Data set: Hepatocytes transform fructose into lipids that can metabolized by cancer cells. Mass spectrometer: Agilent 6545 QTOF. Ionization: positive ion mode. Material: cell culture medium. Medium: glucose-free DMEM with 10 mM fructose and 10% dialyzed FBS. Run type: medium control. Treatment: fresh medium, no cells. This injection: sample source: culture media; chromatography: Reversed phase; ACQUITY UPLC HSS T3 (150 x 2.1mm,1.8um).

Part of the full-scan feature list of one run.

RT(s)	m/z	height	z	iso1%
1034	694.5	5.2e2	-	-
1035	634.5	4.9e2	-	-
1035	288.9	4.1e2	-	-
1035	547.4	4.0e2	-	-
1035	672.4	2.9e2	-	-
1035	216.9	2.6e2	-	-
1036	708.5	3.8e2	-	-
1036	695.5	3.4e2	-	-
1036	484.4	3.9e2	-	-
1037	665.6	4.7e2	-	-
1038	202.9	3.8e2	-	-
1039	286.9	3.7e2	-	-
1039	650.6	5.5e2	1	67
1040	530.4	6.1e2	-	-
1040	631.5	4.1e2	-	-
1040	531.4	3.6e2	-	-
1040	216.9	2.9e2	-	-
1041	704.5	3.5e2	-	-
1042	760.6	5.7e2	-	-
1044	673.5	5.3e2	-	-
1044	440.4	3.3e2	-	-
1044	936.6	2.9e2	-	-
1045	164.9	3.3e2	-	-
1045	687.6	4.0e2	-	-
1047	530.4	5.9e2	-	-
1050	284.3	3.1e2	-	-
1051	704.5	3.4e2	-	-
1052	908.6	3.3e2	-	-
1052	413.4	2.9e2	-	-
1053	286.9	3.3e2	-	-
1054	164.9	3.3e2	-	-
1055	498.4	2.4e2	-	-
1056	202.9	2.9e2	-	-
1056	216.9	3.2e2	-	-
1058	748.5	3.7e2	-	-
1060	805.5	3.0e2	-	-
1062	286.9	3.5e2	-	-
1065	304.3	3.2e2	-	-
1067	936.6	2.7e2	-	-
1069	440.4	3.4e2	-	-
1071	643.3	6.2e2	-	-
1072	748.5	4.3e2	-	-
1073	936.6	2.6e2	-	-
1074	199.0	4.6e2	-	-
1075	284.3	3.2e2	-	-
1075	288.9	5.2e2	-	-
1078	484.4	4.0e2	-	-
1078	716.4	3.4e2	-	-
1078	304.3	3.3e2	-	-
1079	786.6	3.2e2	-	-
1080	440.4	3.2e2	-	-
1081	586.5	5.0e2	-	-
1081	199.0	3.0e2	-	-
1082	284.3	3.2e2	-	-
1083	601.4	4.9e2	-	-
1083	164.9	3.6e2	-	-
1085	761.6	5.7e2	1	73
1085	216.9	3.5e2	-	-
1086	202.9	3.5e2	-	-
1087	704.5	4.1e2	-	-
1087	712.5	3.1e2	-	-
1089	672.4	2.9e2	-	-
1092	199.0	3.8e2	-	-
1093	304.3	3.5e2	-	-
1094	440.4	2.4e2	-	-
1095	700.4	2.8e2	-	-
1096	216.9	3.5e2	-	-
1097	716.4	3.3e2	-	-
1097	936.6	3.0e2	-	-
1098	304.3	3.4e2	-	-
1098	748.5	3.3e2	-	-
1098	672.4	2.7e2	-	-
1100	164.9	3.6e2	-	-
1100	576.5	3.4e2	-	-
1101	704.5	3.7e2	-	-
1103	413.4	2.8e2	-	-
1104	288.9	5.5e2	-	-
1104	561.5	4.6e2	-	-
1105	716.4	3.2e2	-	-
1107	304.3	3.4e2	-	-
1109	672.4	3.0e2	-	-
1110	216.9	3.9e2	-	-
1111	778.7	4.5e2	-	-
1111	936.6	2.7e2	-	-
1112	530.5	4.2e2	-	-
1112	570.5	6.0e2	-	-
1113	788.6	2.8e2	-	-
1114	892.5	4.1e2	-	-
1115	559.5	5.1e2	-	-
1116	760.5	5.0e2	-	-
1116	284.3	3.4e2	-	-
1117	716.4	3.6e2	-	-
1118	216.9	2.7e2	-	-
1119	484.4	5.5e2	-	-
1119	678.5	3.3e2	-	-
1123	936.6	3.7e2	-	-
1123	164.9	2.8e2	-	-
1123	216.9	4.8e2	-	-
1124	580.4	4.5e2	-	-
1126	748.5	4.1e2	-	-
